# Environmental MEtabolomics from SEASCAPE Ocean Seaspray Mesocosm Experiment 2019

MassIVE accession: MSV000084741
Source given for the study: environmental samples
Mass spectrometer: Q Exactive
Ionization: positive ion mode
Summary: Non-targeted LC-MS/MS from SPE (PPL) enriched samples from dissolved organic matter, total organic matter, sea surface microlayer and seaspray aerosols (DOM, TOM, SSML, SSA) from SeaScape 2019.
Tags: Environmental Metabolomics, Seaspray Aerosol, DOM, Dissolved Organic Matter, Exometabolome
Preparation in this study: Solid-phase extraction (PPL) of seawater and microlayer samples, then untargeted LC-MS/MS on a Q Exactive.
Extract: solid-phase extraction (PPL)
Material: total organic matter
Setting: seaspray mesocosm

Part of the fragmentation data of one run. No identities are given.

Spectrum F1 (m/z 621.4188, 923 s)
149.023 87
169.101 40
184.073 100
193.049 68
217.086 29
554.139 29

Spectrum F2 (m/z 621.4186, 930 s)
184.075 100

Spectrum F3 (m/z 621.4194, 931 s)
184.072 100

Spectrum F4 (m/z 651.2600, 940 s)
336.121 69
337.125 100
338.127 67

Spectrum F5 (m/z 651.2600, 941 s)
336.121 68
337.125 100
338.127 66

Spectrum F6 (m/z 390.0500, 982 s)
174.128 21
200.107 5
214.934 5
216.932 100
374.022 24
375.030 54
390.053 39

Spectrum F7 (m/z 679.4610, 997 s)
165.021 100

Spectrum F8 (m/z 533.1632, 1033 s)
63.986 7
73.976 4
102.029 5
119.908 5
121.066 4
159.066 14
192.083 5
201.162 4
234.809 5
282.207 5
293.745 5
305.064 100
403.137 72
533.165 36

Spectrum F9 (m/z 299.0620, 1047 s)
119.085 62
145.101 64
149.023 56
150.028 48
151.028 59
171.116 53
173.096 55
183.116 55
197.132 85
199.148 58
211.111 58
211.148 59
215.106 47
225.090 53
225.127 79
229.122 75
239.089 60
239.142 100
239.179 63
253.159 97
253.196 81
257.155 46
271.169 79
271.206 69
281.189 83
282.144 90
284.118 57
285.070 76

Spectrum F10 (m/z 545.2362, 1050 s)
86.097 6
125.000 5
184.073 100
185.077 9
253.107 5
321.170 12
361.162 5
459.163 19
460.166 4
545.236 42

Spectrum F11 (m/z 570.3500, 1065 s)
86.096 12
87.099 4
104.107 5
125.000 11
184.073 100
185.077 38
186.078 24

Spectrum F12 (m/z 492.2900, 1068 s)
104.107 7
109.005 8
126.031 15
137.000 6
164.047 15
165.031 16
182.058 100

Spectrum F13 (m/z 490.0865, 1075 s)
104.107 7
214.934 18
260.976 4
388.054 100
403.077 15

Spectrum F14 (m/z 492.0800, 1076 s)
174.128 5
216.932 22
262.974 11
290.969 8
318.964 5
389.058 7
390.053 100
405.076 9

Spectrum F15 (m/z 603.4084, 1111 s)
561.363 100
562.383 29

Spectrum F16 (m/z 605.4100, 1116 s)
104.980 12
227.119 17
555.036 12
562.381 24
563.386 100
600.350 14

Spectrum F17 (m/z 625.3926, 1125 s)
93.069 32
102.039 30
144.834 32
149.023 100
171.063 46
184.073 53
185.077 48
199.093 36
287.147 50
295.199 43
332.175 33
405.013 31
501.913 31

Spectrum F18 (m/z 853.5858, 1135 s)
184.073 100
240.059 91
322.082 70
801.790 99

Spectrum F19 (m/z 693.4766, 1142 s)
86.097 30
104.107 39
184.073 100
206.087 28
240.735 27
354.849 29
525.303 53
635.763 27

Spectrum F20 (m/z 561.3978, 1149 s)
393.211 100

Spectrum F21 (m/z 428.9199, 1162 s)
144.919 4
210.008 100
211.013 7
212.005 23
248.024 14
249.032 4
250.020 4
261.032 8
392.944 12
428.920 49

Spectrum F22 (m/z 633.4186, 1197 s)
67.957 33
87.034 34
112.981 33
139.122 32
149.096 35
184.074 51
200.158 38
310.006 37
324.898 36
347.172 72
374.803 32
385.922 38
465.238 68
517.292 54
575.433 100
604.985 36

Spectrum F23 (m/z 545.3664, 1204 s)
377.179 100

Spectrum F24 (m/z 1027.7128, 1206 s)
65.912 74
71.901 79
102.091 79
134.825 87
168.900 88
190.860 90
262.162 100
330.842 81
334.125 82
445.473 100
503.235 83
570.749 79
808.630 90
910.854 91

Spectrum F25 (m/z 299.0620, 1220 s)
50.028 33
66.958 32
117.055 40
119.028 40
143.086 39
145.101 39
183.115 34
187.110 38
197.132 62
225.127 67
225.163 56
239.143 73
239.179 89
243.136 42
256.123 62
257.154 37
271.149 45
271.206 56
278.903 35
281.156 70
281.189 78
284.119 100

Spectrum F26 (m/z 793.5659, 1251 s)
68.048 36
73.956 31
84.986 43
86.003 34
86.097 70
123.081 62
144.924 40
179.933 54
184.074 100
206.067 62
209.011 39
457.800 37
475.431 41
553.640 37
749.344 37
755.764 39

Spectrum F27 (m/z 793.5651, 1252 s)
86.096 18
125.000 24
173.940 19
176.190 19
184.074 100
595.926 19

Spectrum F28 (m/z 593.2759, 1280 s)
460.226 8
461.234 9
533.155 4
533.192 12
533.273 100

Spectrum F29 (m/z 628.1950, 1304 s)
144.102 13
236.149 100
400.305 18
418.317 30
428.338 23
446.296 5
446.348 73

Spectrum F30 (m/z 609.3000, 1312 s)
461.229 9
462.235 13
463.241 11
475.243 4
547.288 7
548.275 26
549.173 5
549.210 10
549.294 100
550.297 6
577.291 4
